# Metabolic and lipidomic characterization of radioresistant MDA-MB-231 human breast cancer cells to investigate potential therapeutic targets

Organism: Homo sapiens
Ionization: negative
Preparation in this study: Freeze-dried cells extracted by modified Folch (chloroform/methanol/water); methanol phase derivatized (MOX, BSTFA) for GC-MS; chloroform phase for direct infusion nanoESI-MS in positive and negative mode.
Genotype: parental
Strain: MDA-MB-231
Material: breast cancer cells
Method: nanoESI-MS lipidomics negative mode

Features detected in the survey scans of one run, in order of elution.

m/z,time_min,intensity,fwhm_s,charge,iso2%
538.2,1.09,5.1e3,11,-,-
577.2,1.09,3.2e3,4,-,-
883.5,1.09,2.8e3,5,-,-
540.4,1.09,2.5e3,2,-,-
778.5,1.09,2.2e3,5,1,-
596.7,1.10,4.7e3,2,-,-
834.4,1.10,3.8e3,8,-,-
601.0,1.10,2.4e3,12,-,-
633.0,1.10,2.4e3,1,-,-
512.2,1.10,2.4e3,8,-,-
820.4,1.10,2.3e3,8,-,-
748.6,1.10,5.0e3,5,1,-
806.4,1.10,3.2e3,2,-,-
776.6,1.10,3.1e3,7,-,-
610.1,1.10,5.6e3,3,-,-
596.0,1.10,5.5e3,2,-,-
597.2,1.10,3.6e3,12,-,-
556.9,1.10,3.6e3,7,-,-
615.2,1.10,3.3e3,12,-,-
624.0,1.10,2.7e3,11,1,-
831.2,1.10,2.5e3,7,-,-
747.7,1.10,5.0e3,1,-,-
759.4,1.10,4.9e3,4,-,-
600.1,1.10,3.8e3,5,-,-
580.2,1.10,3.8e3,12,-,-
510.0,1.10,3.1e3,3,-,-
579.1,1.10,2.8e3,5,-,-
766.8,1.10,2.7e3,2,-,-
746.6,1.10,2.7e3,5,-,-
1068.4,1.10,2.6e3,7,-,-
511.0,1.11,5.2e3,9,-,-
539.1,1.11,4.9e3,12,-,-
617.0,1.11,3.3e3,8,-,-
591.7,1.11,3.3e3,3,-,-
640.1,1.11,3.1e3,10,-,-
819.4,1.11,3.0e3,4,-,-
577.5,1.11,2.6e3,1,-,-
556.5,1.11,2.2e3,2,-,-
640.8,1.11,2.2e3,4,-,-
538.3,1.11,4.8e3,2,-,-
861.6,1.11,4.3e3,10,-,-
578.1,1.11,5.7e3,7,-,-
608.1,1.11,5.3e3,14,-,-
607.5,1.11,3.2e3,1,-,-
510.3,1.11,2.8e3,10,-,-
763.3,1.11,2.4e3,3,-,-
601.3,1.11,2.3e3,2,-,-
534.6,1.11,5.3e3,1,-,-
616.4,1.11,4.7e3,1,-,-
551.1,1.11,3.0e3,10,-,-
844.3,1.11,2.4e3,7,-,-
764.5,1.11,2.3e3,2,-,-
816.4,1.11,2.3e3,7,-,-
864.7,1.11,4.5e3,3,-,-
758.0,1.11,4.2e3,12,-,-
719.6,1.11,3.6e3,4,-,-
762.5,1.11,2.8e3,6,-,-
512.4,1.11,2.4e3,1,-,-
599.3,1.11,2.2e3,7,-,-
578.1,1.12,5.2e3,4,-,-
776.7,1.12,3.6e3,2,-,-
576.0,1.12,3.5e3,4,-,-
831.6,1.12,3.3e3,18,-,-
750.6,1.12,3.2e3,8,-,-
821.6,1.12,2.7e3,7,-,-
810.8,1.12,2.5e3,1,-,-
576.6,1.12,2.5e3,2,-,-
509.7,1.12,2.3e3,4,-,-
612.0,1.12,5.2e3,10,-,-
758.0,1.12,4.0e3,5,-,-
774.6,1.12,3.4e3,5,-,-
508.7,1.12,3.0e3,2,-,-
630.7,1.12,2.6e3,17,-,-
536.0,1.12,5.5e3,4,-,-
537.8,1.12,3.5e3,1,-,-
889.6,1.12,3.4e3,11,1,-
747.3,1.12,3.3e3,1,-,-
632.3,1.12,2.7e3,13,-,-
783.5,1.12,2.6e3,4,-,-
1069.6,1.12,2.3e3,11,1,-
597.3,1.12,3.1e3,1,-,-
639.5,1.12,2.7e3,13,-,-
835.6,1.12,5.7e3,9,-,-
785.1,1.12,4.7e3,1,-,-
642.3,1.12,2.3e3,3,-,-
588.0,1.13,4.5e3,3,-,-
833.4,1.13,3.4e3,7,-,-
789.9,1.13,3.2e3,3,-,-
598.2,1.13,3.7e3,11,-,-
862.5,1.13,2.9e3,3,-,-
596.9,1.13,2.9e3,1,-,-
1030.4,1.13,2.4e3,4,-,-
509.1,1.13,5.5e3,12,-,-
761.2,1.13,5.3e3,9,-,-
582.4,1.13,4.9e3,16,-,-
784.2,1.13,3.8e3,13,-,-
886.3,1.13,3.4e3,1,-,-
569.1,1.13,2.8e3,3,-,-
775.7,1.13,2.6e3,3,-,-
749.5,1.13,2.5e3,4,-,-
623.1,1.13,2.4e3,15,-,-
599.2,1.13,2.4e3,7,-,-
592.1,1.13,5.0e3,10,-,-
722.5,1.13,2.6e3,8,-,-
547.9,1.13,2.3e3,1,-,-
1062.1,1.13,2.2e3,11,-,-
761.3,1.14,5.1e3,15,-,-
611.4,1.14,5.0e3,11,-,-
790.4,1.14,4.7e3,9,-,-
567.2,1.14,4.2e3,9,-,-
612.7,1.14,3.4e3,1,-,-
600.3,1.14,3.2e3,5,-,-
626.3,1.14,2.5e3,2,-,-
764.5,1.14,2.5e3,3,-,-
818.4,1.14,5.3e3,2,-,-
615.0,1.14,2.8e3,11,-,-
804.6,1.14,2.6e3,10,-,-
590.1,1.14,4.2e3,9,-,-
510.9,1.14,4.2e3,2,-,-
558.3,1.14,3.7e3,3,-,-
630.9,1.14,3.6e3,9,-,-
613.9,1.14,3.6e3,7,-,-
1068.0,1.14,2.6e3,4,-,-
807.9,1.14,5.6e3,4,-,-
886.6,1.14,5.5e3,6,-,-
591.2,1.14,3.5e3,3,-,-
598.0,1.14,2.7e3,5,-,-
1030.7,1.14,2.5e3,5,-,-
614.5,1.14,2.3e3,1,-,-
732.4,1.14,2.2e3,4,-,-
718.6,1.14,5.7e3,2,-,-
612.6,1.14,4.6e3,13,-,-
550.1,1.14,4.3e3,7,-,-
551.1,1.14,3.5e3,10,-,-
1065.2,1.14,2.5e3,3,-,-
859.6,1.14,2.4e3,3,-,-
625.9,1.14,2.3e3,2,-,-
548.9,1.14,2.2e3,4,-,-
836.6,1.15,4.6e3,5,1,-
613.1,1.15,3.8e3,5,-,-
835.2,1.15,3.5e3,1,-,-
775.5,1.15,3.5e3,3,-,-
1064.7,1.15,3.4e3,9,-,-
722.5,1.15,2.6e3,6,-,-
578.8,1.15,2.5e3,4,-,-
1042.4,1.15,2.3e3,2,-,-
567.7,1.15,5.2e3,4,-,-
748.6,1.15,4.1e3,3,-,-
640.2,1.15,3.8e3,2,-,-
632.1,1.15,3.1e3,7,-,-
607.6,1.15,3.0e3,3,-,-
577.0,1.15,2.8e3,7,-,-
1012.5,1.15,2.3e3,10,-,-
511.4,1.15,4.0e3,2,-,-
557.0,1.15,3.8e3,12,-,-
886.2,1.15,3.3e3,1,-,-
819.4,1.15,3.1e3,6,-,-
630.2,1.15,2.6e3,10,-,-
577.5,1.15,2.5e3,1,-,-
793.4,1.15,2.3e3,4,-,-
1087.5,1.15,2.3e3,4,-,-
511.1,1.15,4.8e3,11,-,-
508.5,1.15,2.7e3,3,-,-
818.7,1.15,3.5e3,2,-,-
1038.6,1.15,3.1e3,13,-,-
883.5,1.15,2.7e3,4,-,-
747.5,1.16,5.5e3,3,-,-
534.2,1.16,3.1e3,5,-,-
888.4,1.16,3.0e3,1,-,-
832.1,1.16,2.5e3,3,-,-
1089.6,1.16,2.5e3,7,-,-
616.4,1.16,4.2e3,1,-,-
805.6,1.16,3.7e3,9,1,-
538.6,1.16,3.4e3,3,-,-
1066.1,1.16,3.1e3,4,-,-
776.5,1.16,3.1e3,8,-,-
862.6,1.16,2.8e3,2,-,-
816.5,1.16,2.7e3,4,-,-
1041.4,1.16,2.5e3,6,1,-
857.5,1.16,2.5e3,12,-,-
1038.3,1.16,2.4e3,11,-,-
511.9,1.16,2.4e3,12,-,-
644.3,1.16,2.2e3,2,-,-
611.4,1.16,3.7e3,2,-,-
834.5,1.16,3.4e3,6,-,-
1038.9,1.16,2.5e3,12,-,-
593.4,1.16,2.5e3,1,-,-
605.9,1.16,2.4e3,4,-,-
569.2,1.16,3.4e3,3,-,-
804.6,1.16,2.6e3,13,-,-
1062.2,1.16,2.5e3,8,-,-
644.1,1.16,2.3e3,8,-,-
785.1,1.17,4.7e3,3,-,-
609.8,1.17,4.3e3,5,-,-
642.0,1.17,2.9e3,9,-,-
774.7,1.17,2.5e3,2,-,-
630.8,1.17,2.4e3,5,-,-
1039.3,1.17,2.3e3,9,-,-
888.6,1.17,3.9e3,3,-,-
864.6,1.17,3.6e3,5,-,-
